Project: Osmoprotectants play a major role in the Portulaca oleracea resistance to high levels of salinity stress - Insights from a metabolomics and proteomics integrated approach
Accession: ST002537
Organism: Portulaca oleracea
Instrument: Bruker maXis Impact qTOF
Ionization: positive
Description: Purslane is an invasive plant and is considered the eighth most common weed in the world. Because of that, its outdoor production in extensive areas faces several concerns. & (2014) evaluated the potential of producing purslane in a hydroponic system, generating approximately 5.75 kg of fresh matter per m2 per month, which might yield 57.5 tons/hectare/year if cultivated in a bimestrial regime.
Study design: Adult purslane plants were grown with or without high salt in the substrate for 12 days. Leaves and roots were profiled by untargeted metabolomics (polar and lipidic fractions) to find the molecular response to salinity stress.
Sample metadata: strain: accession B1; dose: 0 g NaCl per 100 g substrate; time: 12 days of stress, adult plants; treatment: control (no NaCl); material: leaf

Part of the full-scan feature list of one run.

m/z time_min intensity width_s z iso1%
161.0 1.17 3.5e3 6 - -
207.0 1.18 4.2e3 9 - -
255.1 1.18 3.9e3 3 - -
123.1 1.19 3.3e3 2 - -
360.1 1.20 2.0e4 3 1 17
289.1 1.20 3.7e3 3 - -
163.1 1.20 1.7e4 3 - -
325.1 1.20 1.1e4 3 1 17
702.3 1.20 6.2e3 2 1 30
127.0 1.21 6.3e3 2 - -
153.1 1.21 5.2e3 3 - -
145.0 1.21 9.5e3 3 - -
396.0 1.21 3.5e3 4 - -
224.1 1.22 1.4e4 5 1 14
365.1 1.38 4.6e3 14 - -
322.0 1.43 4.6e3 5 - -
117.0 1.44 4.3e3 5 - -
89.0 1.45 1.1e4 5 - -
157.0 1.45 5.4e3 7 - -
323.0 1.45 4.4e3 6 - -
135.0 1.45 4.3e3 6 - -
278.0 1.46 6.5e3 6 - -
193.0 1.48 3.2e3 5 - -
215.0 1.49 3.5e3 5 - -
175.0 1.49 5.1e3 5 - -
210.1 1.50 3.6e3 5 - -
177.0 1.64 5.8e3 2 - -
177.0 1.67 5.6e3 1 - -
141.0 1.68 3.8e3 6 - -
343.1 1.69 5.4e3 4 - -
522.2 1.69 3.5e3 9 - -
527.2 1.70 3.2e3 11 - -
325.1 1.74 3.5e3 10 - -
308.1 2.29 1.7e4 6 1 15
179.0 2.29 5.9e3 5 - -
407.0 2.47 4.2e3 2 - -
215.0 2.48 1.7e4 11 1 13
439.0 2.50 5.6e3 11 1 22
438.0 2.53 1.0e4 10 - -
402.1 2.53 7.6e3 9 - -
175.0 2.54 8.4e4 6 1 7
147.0 2.54 3.5e4 7 1 9
193.0 2.54 5.0e4 6 1 7
210.1 2.54 3.4e4 7 1 8
139.0 2.54 2.8e4 7 1 10
157.0 2.54 2.7e4 6 - -
409.0 2.54 4.2e3 8 - -
129.0 2.55 4.9e4 6 1 7
308.0 2.55 3.5e3 6 - -
111.0 2.55 1.2e4 6 - -
394.0 2.55 1.0e4 9 - -
407.0 2.61 4.5e3 5 - -
154.1 2.62 7.2e3 4 - -
137.1 2.62 5.1e3 6 - -
222.1 2.74 3.9e3 8 - -
227.0 2.74 3.3e3 8 - -
121.1 3.03 5.2e3 262 - -
137.1 3.63 3.1e4 9 1 11
168.1 3.64 2.1e4 9 - -
225.1 4.74 4.0e3 15 - -
224.1 4.77 2.3e4 16 - -
664.1 4.86 7.3e3 3 1 30
268.1 5.31 4.6e3 3 - -
194.1 5.32 9.3e3 23 - -
664.2 5.37 4.2e3 3 - -
180.1 5.37 3.6e3 4 - -
121.1 5.38 5.2e3 43 - -
664.2 5.65 3.7e3 5 - -
287.1 5.75 5.3e3 3 - -
796.3 5.76 3.2e3 3 - -
166.1 5.91 3.6e3 3 - -
120.1 5.92 5.7e3 4 - -
325.1 5.96 3.6e3 4 - -
458.2 6.06 3.2e3 3 - -
343.1 6.30 4.2e3 3 - -
182.1 6.34 4.6e3 3 - -
355.1 6.34 4.9e3 3 - -
121.1 6.40 5.3e3 64 - -
622.2 6.40 3.8e3 3 - -
171.1 6.40 3.3e3 3 - -
355.1 6.46 8.9e3 3 1 22
182.1 6.46 4.5e3 3 - -
377.1 6.46 3.1e3 3 - -
655.2 6.50 4.1e3 5 - -
650.3 6.52 6.5e3 3 1 35
281.1 6.52 5.1e3 4 - -
686.2 6.52 3.1e3 4 - -
334.1 6.52 8.3e4 3 1 16
137.1 6.52 1.6e4 3 1 12
339.1 6.52 1.2e4 5 - -
317.1 6.52 6.2e3 4 - -
263.1 6.52 6.1e3 4 1 22
355.1 6.52 4.3e3 5 - -
155.1 6.53 1.6e4 4 - -
180.1 6.53 3.6e3 5 - -
163.0 6.62 5.1e3 5 - -
239.1 6.79 4.9e3 3 - -
375.1 6.79 3.2e3 3 - -
205.1 6.91 6.3e3 4 - -
188.1 6.91 2.3e4 3 1 12
323.1 6.98 3.6e3 3 - -
318.2 6.99 4.7e3 3 - -
241.1 7.05 3.3e3 3 - -
283.2 7.14 5.8e3 3 - -
147.0 7.22 5.1e3 8 - -
223.1 7.40 4.7e3 3 - -
255.1 7.40 6.8e3 3 1 22
434.2 7.40 4.6e3 3 - -
177.1 7.46 3.1e3 5 - -
333.1 7.52 7.6e3 4 1 27
372.1 7.52 5.8e3 3 - -
388.1 7.52 4.1e3 5 - -
350.1 7.53 2.3e5 3 1 17
699.2 7.53 2.3e4 3 1 46
106.1 7.53 2.1e4 3 1 8
160.0 7.53 1.8e4 3 1 9
174.1 7.53 1.4e4 4 - -
192.0 7.53 1.4e4 3 1 15
191.1 7.53 7.3e3 3 - -
209.1 7.56 3.3e3 4 - -
474.2 7.59 3.5e3 3 - -
682.2 7.62 4.1e3 3 - -
374.1 7.68 2.2e4 3 1 18
379.1 7.68 1.0e4 3 1 21
177.1 7.68 9.3e3 3 - -
395.1 7.68 5.4e3 4 - -
175.1 7.68 4.1e3 3 - -
195.1 7.69 1.8e4 3 1 13
406.2 7.72 6.7e3 4 - -
227.1 7.73 1.1e4 5 1 16
411.2 7.73 5.9e3 5 1 23
225.1 7.74 5.3e3 3 - -
409.2 7.74 4.5e3 4 - -
149.0 7.81 5.6e3 13 - -
225.1 7.88 3.7e3 4 - -
121.1 7.93 6.3e3 257 - -
666.2 7.96 1.0e4 3 1 39
504.2 7.96 5.5e3 4 1 28
237.1 7.97 3.4e3 4 - -
177.1 7.98 4.1e3 5 - -
209.2 8.02 3.1e3 1 - -
209.1 8.04 4.5e3 4 - -
375.1 8.07 3.6e3 4 - -
345.1 8.08 5.6e3 5 1 24
990.3 8.09 1.1e4 3 1 57
696.2 8.09 6.8e3 3 1 46
610.3 8.27 3.9e3 3 - -
382.1 8.29 8.8e3 3 1 23
858.2 8.34 8.6e3 4 1 52
828.2 8.34 6.8e3 4 1 48
268.1 8.34 3.8e3 4 - -
339.1 8.35 4.1e3 4 - -
223.1 8.35 4.0e3 5 - -
195.1 8.36 4.2e3 4 - -
225.1 8.37 5.6e3 4 - -
1004.3 8.41 4.0e4 4 - -
1004.3 8.57 8.7e3 4 - -
289.2 8.58 3.5e3 3 - -
872.3 8.60 4.7e3 4 1 47
374.1 8.67 4.0e3 3 - -
842.3 8.69 2.3e4 4 1 50
339.1 8.69 8.9e3 4 1 20
872.3 8.77 1.2e4 4 1 48
267.1 8.78 4.4e3 4 - -
221.1 8.82 3.0e4 4 1 15
383.2 8.82 9.5e3 4 1 25
423.2 8.82 6.3e3 3 - -
418.2 8.83 2.0e4 3 1 19
237.1 8.90 3.9e3 4 - -
219.1 8.91 4.3e3 4 - -
338.2 9.14 3.8e3 4 - -
320.2 9.15 6.0e3 4 1 28
375.2 9.15 6.9e3 3 1 23
343.1 9.15 6.2e3 4 1 29
538.2 9.23 9.4e3 4 1 34
711.3 9.23 5.4e3 6 1 56
388.2 9.28 6.8e3 4 1 20
526.2 9.29 3.6e3 7 1 31
678.3 9.37 3.1e3 4 - -
677.3 9.39 7.4e3 4 - -
325.1 9.44 4.3e3 4 - -
579.2 9.44 3.1e3 4 - -
271.2 9.54 6.1e3 4 - -
695.3 9.60 4.3e3 3 - -
725.3 9.65 6.0e3 4 1 49
552.2 9.65 6.0e3 3 1 37
693.3 9.72 3.3e3 4 1 53
695.3 9.74 6.8e3 4 1 40
441.2 9.81 3.2e3 4 - -
401.2 9.82 3.2e3 6 - -
693.3 9.94 6.6e3 5 1 43
337.1 9.95 3.7e3 4 - -
340.2 9.96 4.4e3 4 - -
304.2 10.00 4.9e3 4 - -
322.2 10.00 4.6e3 5 - -
343.1 10.27 7.6e3 4 1 22
325.1 10.27 5.2e3 5 - -
326.2 10.56 1.5e4 4 1 25
488.3 10.56 4.1e3 4 1 43
357.1 10.97 4.8e3 4 - -
137.1 11.24 4.0e3 4 - -
226.2 11.59 1.7e4 5 1 16
84.1 11.79 8.8e3 400 - -
102.1 12.07 3.4e3 135 - -
250.2 12.58 3.7e3 10 - -
228.2 12.59 6.6e3 10 - -
158.2 12.76 4.1e3 6 - -
87.0 12.77 9.9e3 118 - -
256.3 12.96 3.2e3 4 - -
96.0 13.02 7.1e3 86 - -
98.5 13.06 4.6e3 115 - -
193.0 13.24 1.5e4 4 - -
118.1 13.25 1.0e4 348 - -
211.0 13.25 9.5e3 4 - -
118.1 13.45 8.6e3 4 - -
118.1 13.49 9.8e3 3 - -
118.1 13.58 9.6e3 5 - -
193.0 13.61 1.1e4 4 - -
211.0 13.61 7.4e3 4 - -
118.1 13.66 1.1e4 7 - -
118.1 13.76 8.8e3 3 - -
288.3 13.79 3.7e3 5 - -
118.1 13.86 1.1e4 6 - -
118.1 13.91 8.3e3 2 - -
118.1 13.97 1.0e4 4 - -
118.1 14.00 9.8e3 2 - -
167.1 14.01 3.2e3 4 - -
118.1 14.02 8.9e3 1 - -
118.1 14.07 1.1e4 3 - -
118.1 14.09 9.2e3 1 - -
118.1 14.18 1.1e4 5 - -
479.1 14.19 4.9e3 7 - -
305.1 14.20 1.5e5 5 1 16
323.1 14.20 3.7e4 5 1 21
396.1 14.20 4.4e3 7 - -
719.2 14.20 4.3e3 4 1 48
438.1 14.20 3.9e3 6 - -
193.0 14.20 3.6e3 6 - -
394.1 14.21 1.0e4 7 1 31
345.1 14.21 5.2e3 6 - -
461.1 14.21 4.1e3 7 - -
240.1 14.22 3.2e3 7 - -
538.0 14.22 4.5e3 9 - -
284.3 14.25 1.1e4 12 1 24
175.1 14.25 4.3e3 4 - -
359.2 14.25 3.7e3 3 - -
354.3 14.26 7.7e3 4 1 22
118.1 14.38 1.1e4 10 - -
118.1 14.42 1.0e4 11 - -
109.5 14.50 7.8e3 64 - -
116.0 14.51 3.3e3 70 - -
111.0 14.52 3.8e3 38 - -
98.0 14.53 1.0e4 43 - -
338.3 14.53 9.8e3 21 - -
108.5 14.54 2.0e4 62 - -
97.0 14.54 2.5e4 71 - -
88.0 14.57 1.2e4 71 - -
261.9 14.58 6.4e3 50 - -
100.5 14.58 5.6e3 59 - -
89.0 14.59 4.8e3 45 - -
99.5 14.60 1.4e4 62 - -
243.9 14.65 5.8e3 47 - -
106.0 14.66 1.1e4 67 - -
233.9 14.66 3.6e3 39 - -
263.9 14.68 3.1e3 40 - -
149.0 14.69 3.8e3 8 - -
284.9 14.69 3.5e3 33 - -
118.1 14.71 9.4e3 6 - -
118.1 14.81 8.5e3 5 - -
107.0 14.83 5.4e3 43 - -
118.1 14.88 8.6e3 6 - -
335.3 14.89 3.3e3 5 - -
167.0 14.94 4.9e3 7 - -
329.2 14.99 4.4e3 7 - -
307.2 15.00 4.5e3 6 - -
220.0 15.01 3.1e3 14 - -
279.1 15.04 3.2e3 2 - -
124.1 15.06 4.3e3 11 - -
579.3 15.07 4.6e3 4 1 39
279.2 15.08 7.9e3 4 1 22
223.1 15.08 3.6e3 4 - -
317.1 15.08 7.2e3 5 1 33
301.1 15.09 6.9e4 5 1 20
205.1 15.09 2.9e4 4 1 16
149.0 15.09 1.1e5 4 1 8
102.1 15.09 4.9e3 37 - -
124.1 15.12 4.0e3 3 - -
118.1 15.19 7.1e3 54 - -
339.3 15.22 7.3e3 17 1 28
383.3 15.22 4.2e3 14 - -
282.3 15.25 3.2e3 25 - -
228.2 15.25 7.6e3 3 1 20
228.2 15.27 7.6e3 1 1 20
722.5 15.29 5.0e3 6 1 42
522.6 15.30 4.2e3 75 - -
678.5 15.31 7.4e3 6 1 44
683.4 15.32 3.3e3 6 1 56
639.4 15.33 5.6e3 5 - -
262.2 15.33 3.8e3 4 - -
295.2 15.33 6.0e3 4 1 25
634.5 15.34 1.1e4 5 1 55
590.4 15.34 1.3e4 6 1 40
595.4 15.34 4.9e3 5 - -
315.2 15.35 1.8e4 3 1 23
327.2 15.35 5.6e3 4 - -
371.3 15.35 4.5e3 3 - -
611.4 15.35 3.4e3 5 - -
305.3 15.35 3.1e3 4 - -
158.2 15.37 3.4e3 53 - -
349.3 15.37 3.3e3 3 - -
546.4 15.37 1.3e4 5 1 52
551.4 15.38 6.5e3 5 1 31
550.6 15.38 4.1e3 82 - -
503.4 15.38 3.4e3 5 - -
508.3 15.38 3.2e3 5 - -
441.3 15.39 3.9e3 2 - -
507.3 15.40 9.8e3 5 - -
502.4 15.40 9.3e3 5 - -
227.1 15.40 4.9e3 5 - -
375.3 15.40 1.4e4 5 1 27
419.3 15.40 1.3e4 5 1 34
463.3 15.40 1.1e4 5 1 30
397.3 15.40 4.5e3 4 1 32
331.2 15.40 3.5e3 4 - -
458.3 15.41 7.6e3 5 - -
425.2 15.44 1.2e4 4 1 26
254.2 15.46 8.5e3 5 1 27
270.3 15.49 5.7e3 4 - -
102.1 15.61 9.8e3 26 - -
219.1 15.61 4.8e3 4 - -
345.1 15.61 3.3e3 4 - -
329.2 15.63 1.6e4 5 1 25
149.0 15.63 7.0e3 6 - -
178.1 15.64 5.3e3 22 - -
87.0 15.66 3.6e3 31 - -
570.5 15.67 3.9e3 4 - -
251.0 15.70 4.2e3 3 - -
650.4 15.71 3.4e3 5 - -
529.9 15.71 3.1e3 7 - -
606.4 15.72 4.4e3 5 1 55
600.5 15.74 3.2e3 6 1 52
547.4 15.75 4.4e3 9 - -
562.3 15.75 4.1e3 5 - -
102.1 15.75 1.1e4 11 - -
567.3 15.75 3.6e3 5 - -
556.4 15.76 5.7e3 5 - -
523.3 15.76 4.3e3 5 1 38
517.4 15.79 4.0e3 5 1 34
512.4 15.79 7.0e3 5 1 44
473.3 15.79 6.1e3 6 1 40
468.4 15.80 7.8e3 5 1 38
357.2 15.81 5.9e3 5 1 28
320.3 15.81 4.6e3 4 - -
380.3 15.81 3.7e3 5 - -
341.3 15.81 4.6e4 5 1 24
385.3 15.81 2.9e4 3 1 24
297.2 15.81 1.7e4 5 1 18
429.3 15.81 1.4e4 5 1 27
407.3 15.81 5.4e3 5 1 27
275.3 15.81 5.0e3 5 - -
363.3 15.82 1.7e4 5 1 23
424.4 15.82 5.3e3 5 - -
527.4 15.82 3.6e3 8 - -
319.3 15.83 1.9e4 5 - -
151.1 15.83 3.2e3 6 - -
102.1 15.86 1.1e4 3 - -
443.3 15.87 1.0e4 9 - -
355.3 15.88 1.1e4 8 - -
658.5 15.88 4.4e3 26 - -
619.4 15.90 4.0e3 20 1 46
614.5 15.91 6.5e3 21 1 41
102.1 15.91 1.1e4 4 - -
570.5 15.93 7.9e3 28 - -
575.4 15.93 3.8e3 20 - -
579.9 15.93 3.4e3 18 - -
527.4 15.94 3.5e3 21 - -
385.3 15.95 4.0e3 2 - -
483.4 15.95 3.6e3 23 - -
488.4 15.95 3.5e3 9 - -
102.1 15.96 1.1e4 2 - -
571.5 15.96 3.6e3 27 - -
526.4 15.96 1.0e4 26 - -
377.3 15.96 1.0e4 24 1 26
421.4 15.96 4.9e3 12 - -
531.4 15.97 6.0e3 17 1 33
178.1 15.97 5.1e3 17 - -
356.3 15.97 4.5e3 15 - -
443.3 15.98 1.4e4 13 1 30
482.4 15.98 9.5e3 26 - -
438.4 15.98 6.1e3 27 1 31
355.3 15.99 1.8e4 14 - -
487.4 15.99 8.5e3 25 - -
333.3 15.99 5.7e3 21 - -
399.3 15.99 1.5e4 25 1 33
311.3 15.99 3.4e3 12 - -
598.5 16.03 3.4e3 5 - -
102.1 16.03 1.1e4 4 - -
575.4 16.04 3.2e3 10 - -
102.1 16.09 1.1e4 2 - -
195.1 16.09 4.5e3 10 - -
